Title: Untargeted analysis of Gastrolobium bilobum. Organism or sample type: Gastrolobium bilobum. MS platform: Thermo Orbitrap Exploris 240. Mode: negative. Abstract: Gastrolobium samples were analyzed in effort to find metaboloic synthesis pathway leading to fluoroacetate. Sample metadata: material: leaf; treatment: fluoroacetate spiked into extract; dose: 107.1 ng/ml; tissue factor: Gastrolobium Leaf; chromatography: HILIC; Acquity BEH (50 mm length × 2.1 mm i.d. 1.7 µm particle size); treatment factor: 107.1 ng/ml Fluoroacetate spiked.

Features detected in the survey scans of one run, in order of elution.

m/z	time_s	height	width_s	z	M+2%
571.066	109	5.0e4	1	-	-
366.097	109	4.9e4	1	-	-
68.996	109	2.2e5	1	-	-
210.931	109	1.4e5	7	-	-
168.989	109	1.1e5	11	-	-
330.120	109	1.0e5	1	-	-
305.013	109	7.5e4	4	-	-
262.976	109	6.5e4	6	-	-
145.051	109	5.7e4	3	-	-
363.973	109	5.7e4	5	-	-
217.048	109	5.3e4	1	-	-
523.123	109	8.8e4	2	-	-
550.142	109	7.0e4	2	-	-
208.986	109	6.4e4	2	-	-
245.043	109	5.3e4	2	-	-
533.151	109	1.9e5	2	1	-
182.046	109	7.1e4	1	-	-
96.970	109	6.9e4	3	-	-
122.976	109	5.5e4	2	-	-
272.883	109	5.4e4	3	-	-
240.929	109	4.5e4	2	-	-
581.021	109	4.4e4	1	-	-
212.979	109	2.3e5	11	-	-
233.930	109	8.8e4	4	-	-
144.992	109	8.2e4	3	-	-
227.058	109	8.1e4	6	-	-
129.019	109	6.2e4	2	-	-
519.052	109	5.0e4	1	-	-
133.051	109	1.6e5	2	-	-
497.070	109	6.3e4	2	-	-
99.009	109	5.7e4	2	-	-
118.993	110	4.9e5	11	-	-
481.096	110	4.3e5	1	1	-
345.083	110	2.2e5	1	1	-
142.982	110	2.1e5	5	-	-
549.084	110	1.0e5	1	-	-
173.009	110	9.1e4	3	-	-
176.949	110	6.1e4	3	-	-
79.018	110	4.8e4	1	-	-
299.077	110	9.2e4	1	-	-
173.957	110	8.4e4	6	-	-
219.963	110	8.2e4	4	-	-
335.054	110	7.0e4	1	-	-
111.020	110	1.7e5	1	-	-
188.056	110	9.3e4	1	-	-
243.000	110	6.2e4	8	-	-
165.023	110	5.4e4	4	-	-
174.077	110	1.2e5	2	-	-
126.905	110	1.1e5	13	-	-
88.004	110	5.6e4	8	-	-
267.109	110	4.7e4	1	-	-
179.061	110	4.6e4	2	-	-
303.085	110	4.7e5	1	1	33
381.102	110	3.4e5	1	1	-
330.104	110	2.7e5	1	-	-
299.088	110	2.0e5	1	-	-
219.077	110	1.0e5	1	-	-
200.953	110	5.9e4	5	-	-
96.020	110	5.0e4	1	-	-
423.091	110	5.0e4	1	-	-
296.941	110	4.4e4	2	-	-
144.977	110	3.0e5	10	-	-
355.104	110	1.8e5	1	-	-
244.985	110	1.5e5	12	-	-
296.981	110	1.3e5	11	-	-
289.060	110	5.3e4	1	-	-
416.883	110	4.5e4	2	-	-
331.080	111	2.9e5	1	1	37
358.099	111	2.2e5	1	-	-
259.059	111	9.7e4	1	-	-
478.852	111	7.7e4	5	-	-
325.093	111	7.4e4	1	-	-
269.088	111	3.3e5	1	-	-
98.972	111	2.8e5	9	-	-
295.103	111	2.1e5	1	-	-
329.088	111	9.3e4	1	-	-
247.960	111	5.1e4	4	-	-
75.009	111	2.9e5	10	-	-
409.097	111	2.5e5	1	1	-
255.072	111	1.0e5	3	-	-
472.834	111	6.1e4	7	-	-
224.803	111	1.3e5	6	-	-
367.907	111	9.9e4	5	-	-
232.764	111	9.5e4	3	-	-
384.862	111	8.6e4	5	-	-
285.909	111	6.6e4	9	-	-
316.875	111	7.7e4	2	-	-
207.066	111	7.2e4	1	-	-
230.766	111	6.0e4	4	-	-
227.054	111	5.5e4	2	-	-
80.002	111	4.6e4	14	-	-
383.060	111	1.9e5	1	-	-
138.860	111	1.6e5	11	-	-
400.050	111	5.9e4	1	-	-
451.047	111	5.2e4	1	-	-
540.821	111	4.3e4	2	-	-
327.130	111	1.6e5	2	-	-
174.956	111	9.1e4	3	-	-
546.840	111	4.5e4	4	-	-
226.801	112	1.1e5	5	-	-
